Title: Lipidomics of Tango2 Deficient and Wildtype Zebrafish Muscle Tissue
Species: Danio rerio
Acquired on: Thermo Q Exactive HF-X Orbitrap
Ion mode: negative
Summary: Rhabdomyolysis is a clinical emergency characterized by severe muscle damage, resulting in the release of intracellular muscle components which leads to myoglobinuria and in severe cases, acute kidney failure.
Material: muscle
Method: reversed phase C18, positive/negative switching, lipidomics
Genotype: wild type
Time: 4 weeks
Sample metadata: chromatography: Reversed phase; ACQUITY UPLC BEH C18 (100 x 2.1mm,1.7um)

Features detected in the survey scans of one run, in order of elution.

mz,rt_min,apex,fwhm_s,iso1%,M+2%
1564.0406,8.77,1.3e6,12,83,-
828.4820,8.77,8.5e5,7,-,-
830.5016,8.77,7.2e5,9,-,-
767.4911,8.77,5.9e5,8,-,-
794.5381,8.77,4.5e5,5,-,-
581.5522,8.77,3.5e5,8,-,-
906.5312,8.79,2.0e6,16,-,-
1365.9812,8.79,4.2e5,8,-,-
521.4949,8.82,3.1e6,9,36,-
841.5636,8.82,4.5e5,5,-,-
648.0449,8.82,4.2e5,11,-,-
425.4004,8.82,3.1e5,12,-,-
782.5376,8.86,1.8e6,12,59,-
722.5036,8.86,1.7e6,9,45,-
635.5643,8.86,1.4e6,26,56,-
662.4784,8.86,1.4e6,8,-,-
1679.1151,8.86,1.3e6,7,-,-
663.5956,8.86,6.3e5,23,-,-
864.5326,8.88,3.0e6,8,46,48
1654.1117,8.88,2.4e6,9,97,71
942.5512,8.88,1.8e6,9,69,-
591.5381,8.88,1.2e6,9,-,-
523.5104,8.88,7.2e5,10,-,-
1696.0993,8.88,6.8e5,12,-,-
1061.5001,8.88,5.7e5,9,-,-
988.5450,8.88,5.5e5,8,-,-
819.5040,8.88,4.9e5,16,-,-
700.4932,8.88,4.3e5,13,-,-
734.4779,8.90,3.0e6,8,47,-
1640.0750,8.90,2.7e6,8,91,63
593.1237,8.90,2.4e6,7,44,36
1680.1245,8.90,2.3e6,8,74,40
743.4902,8.90,1.8e6,8,-,-
891.5537,8.90,1.5e6,9,-,-
1549.1002,8.90,1.4e6,8,114,-
559.0369,8.90,7.1e5,13,-,-
306.9993,8.90,5.5e5,17,-,-
1645.0854,8.90,5.5e5,15,-,-
737.5837,8.90,3.6e5,29,-,-
892.5761,8.93,2.2e6,12,55,23
